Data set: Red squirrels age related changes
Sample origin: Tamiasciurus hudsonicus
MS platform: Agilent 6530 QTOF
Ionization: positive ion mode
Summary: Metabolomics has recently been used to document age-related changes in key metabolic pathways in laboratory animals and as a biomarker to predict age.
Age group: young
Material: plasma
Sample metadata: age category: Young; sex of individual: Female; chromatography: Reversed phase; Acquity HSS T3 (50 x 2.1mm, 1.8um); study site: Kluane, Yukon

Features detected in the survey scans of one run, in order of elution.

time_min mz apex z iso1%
24.77 99.969 5.9e3 - -
24.77 141.959 5.6e3 - -
24.77 492.345 5.3e3 1 28
24.77 140.995 5.0e3 - -
24.77 800.566 3.9e3 - -
24.77 127.957 3.6e3 - -
24.77 173.961 3.1e3 - -
24.78 337.167 4.4e3 - -
24.78 801.058 3.3e3 - -
24.79 798.056 6.2e3 - -
24.80 817.061 3.7e3 - -
24.80 420.756 9.3e3 2 52
24.80 788.587 4.0e3 - -
24.81 803.555 1.0e4 2 105
24.81 813.044 4.4e3 - -
24.81 506.364 4.0e3 1 38
24.81 619.293 3.7e3 1 42
24.82 421.755 4.6e3 2 50
24.82 506.360 4.4e3 1 34
24.82 796.062 3.7e3 - -
24.83 860.614 4.0e3 1 55
24.84 790.572 2.0e4 1 70
24.84 742.544 1.0e4 1 49
24.84 403.773 3.4e3 2 50
24.84 814.567 3.2e3 - -
24.85 758.611 1.6e4 1 32
24.85 823.601 3.9e3 - -
24.85 792.055 6.0e3 1 47
24.86 818.604 1.9e4 1 58
24.86 750.542 9.1e3 1 46
24.91 781.056 4.4e3 1 40
24.91 776.557 4.0e3 - -
24.92 779.559 1.9e4 2 95
24.92 788.547 8.5e3 2 80
24.92 771.573 4.6e3 2 97
24.92 781.063 4.2e3 1 41
24.92 776.566 4.2e3 1 55
24.92 790.560 3.6e3 - -
24.93 478.330 1.5e4 1 32
24.93 780.572 1.4e4 1 34
24.93 591.263 4.9e3 1 45
24.93 407.756 4.5e3 2 50
24.93 421.267 4.5e3 2 61
24.94 339.183 7.1e3 1 23
24.94 805.064 3.9e3 2 116
24.94 844.553 3.3e3 1 58
24.94 726.544 3.3e3 1 55
24.95 758.576 6.8e3 1 50
24.96 143.959 1.7e4 - -
24.96 184.985 1.5e4 1 8
24.96 145.955 7.3e3 1 12
24.96 141.959 6.8e3 - -
24.96 817.062 6.6e3 1 43
24.96 99.969 6.2e3 - -
24.96 797.066 5.2e3 1 28
24.96 127.957 4.1e3 - -
24.96 825.568 3.5e3 - -
24.96 820.072 3.3e3 - -
24.96 826.052 3.2e3 2 115
24.96 140.995 5.7e3 - -
24.96 173.961 3.1e3 - -
24.97 425.767 7.7e3 2 50
24.98 416.780 1.5e4 2 53
24.98 834.076 6.9e3 - -
24.98 186.981 6.2e3 - -
24.98 426.766 4.5e3 2 46
24.99 853.571 4.7e3 2 108
24.99 445.764 3.9e3 2 61
25.00 84.960 1.3e4 - -
25.00 168.982 1.3e4 1 18
25.00 814.565 8.3e3 1 51
25.00 506.361 6.5e3 1 38
25.00 748.583 4.9e3 1 47
25.01 752.559 1.7e4 1 55
25.01 774.567 5.1e3 1 46
25.01 844.574 4.2e3 1 63
25.01 860.604 3.9e3 1 63
25.01 810.074 3.4e3 - -
25.01 412.777 1.4e4 2 56
25.01 822.598 1.4e4 1 51
25.01 745.619 1.3e4 1 43
25.01 820.584 6.5e3 1 80
25.01 504.345 5.4e3 1 28
25.01 860.615 4.3e3 1 57
25.01 413.774 4.3e3 - -
25.01 404.781 3.2e3 2 64
25.03 424.776 1.4e4 2 55
25.03 818.070 5.9e3 1 46
25.03 830.069 5.7e3 2 82
25.03 827.057 3.6e3 2 83
25.04 829.569 5.7e3 2 91
25.11 768.553 9.2e3 1 48
25.12 768.560 7.0e3 1 63
25.21 798.596 1.1e4 1 48
25.21 815.060 5.1e3 1 57
25.21 726.543 3.9e3 1 52
25.21 805.572 1.4e4 2 95
25.21 771.620 3.2e3 - -
25.22 782.597 1.3e4 1 46
25.22 337.168 6.2e3 - -
25.22 421.764 5.3e3 2 53
25.22 434.274 3.9e3 - -
25.22 804.576 3.8e3 - -
25.23 506.361 1.2e4 1 32
25.23 720.590 8.5e3 1 45
25.23 817.574 6.9e3 2 82
25.23 830.578 5.5e3 2 80
25.23 825.606 4.8e3 - -
25.23 862.630 4.1e3 1 60
25.23 420.764 4.1e3 2 45
25.23 826.574 3.7e3 - -
25.23 840.606 3.4e3 - -
25.23 827.063 3.4e3 2 133
25.24 424.778 8.5e3 2 56
25.24 795.604 4.2e3 - -
25.26 870.562 3.2e3 1 58
25.26 828.067 3.5e3 1 64
25.27 766.558 4.6e3 - -
25.28 758.594 1.1e4 1 52
25.28 799.582 6.0e3 - -
25.28 819.079 5.7e3 - -
25.28 802.588 4.4e3 1 63
25.29 339.175 4.1e3 1 25
25.29 492.345 3.9e3 1 30
25.29 800.072 3.8e3 - -
25.29 803.077 3.2e3 2 87
25.30 406.777 1.0e4 2 55
25.30 816.602 4.7e3 - -
25.30 835.078 4.3e3 - -
25.30 828.569 3.6e3 2 63
25.30 816.080 3.1e3 1 42
25.31 822.079 5.9e3 - -
25.31 780.576 4.0e3 - -
25.31 821.075 3.7e3 - -
25.31 532.381 3.2e3 1 40
25.33 842.602 1.7e4 1 59
25.34 404.782 5.1e3 2 51
25.34 429.788 3.9e3 2 57
25.35 840.587 1.1e4 1 58
25.35 174.959 4.6e3 - -
25.35 762.599 3.9e3 1 41
25.36 182.970 5.0e3 - -
25.36 802.600 3.2e3 - -
25.36 728.560 1.9e4 1 46
25.36 798.569 1.2e4 1 54
25.36 750.543 8.0e3 1 49
25.36 785.589 4.5e3 - -
25.36 407.758 3.3e3 2 66
25.37 431.785 4.7e3 2 55
25.38 848.609 8.5e3 1 53
25.38 603.302 3.2e3 1 50
25.39 401.768 4.1e3 2 48
25.39 807.577 3.6e3 2 66
25.40 392.778 7.6e3 2 57
25.41 782.605 8.7e3 - -
25.41 399.296 5.3e3 - -
25.41 841.079 3.3e3 - -
25.41 781.618 1.3e4 - -
25.42 426.786 5.3e3 2 31
25.43 852.576 4.0e3 2 93
25.44 822.606 1.4e4 - -
25.45 437.785 1.9e4 2 57
25.45 802.622 7.1e3 - -
25.46 844.087 8.8e3 2 63
25.46 847.091 4.8e3 - -
25.46 855.580 4.7e3 2 90
25.46 447.282 3.3e3 2 85
25.46 446.772 3.2e3 - -
25.46 816.590 1.5e4 1 59
25.47 416.777 3.2e3 2 58
25.49 831.586 7.8e3 2 102
25.50 434.772 4.6e3 2 56
25.51 363.182 4.4e3 1 27
25.51 433.772 3.4e3 2 54
25.51 774.545 1.6e4 1 49
25.51 639.496 5.1e3 1 45
25.51 840.600 4.8e3 - -
25.51 395.757 4.0e3 2 58
25.51 841.083 3.7e3 1 47
25.53 431.786 7.1e3 2 47
25.53 663.456 4.8e3 1 45
25.54 685.437 6.1e3 1 49
25.55 842.601 1.7e4 1 63
25.55 400.776 4.8e3 2 49
25.55 429.786 4.1e3 2 62
25.55 126.984 3.1e3 - -
25.56 782.575 5.1e3 1 51
25.56 792.586 6.3e3 1 55
25.56 408.765 6.1e3 2 53
25.56 760.603 3.9e3 - -
25.56 781.592 3.1e3 - -
25.57 835.084 3.7e3 - -
25.57 828.590 3.1e3 - -
25.58 750.540 7.1e3 1 45
25.59 728.558 1.7e4 1 43
25.59 633.309 4.2e3 1 47
25.59 830.585 3.1e3 - -
25.60 419.785 1.4e4 2 54
25.61 520.376 3.4e3 - -
25.61 669.558 3.1e3 - -
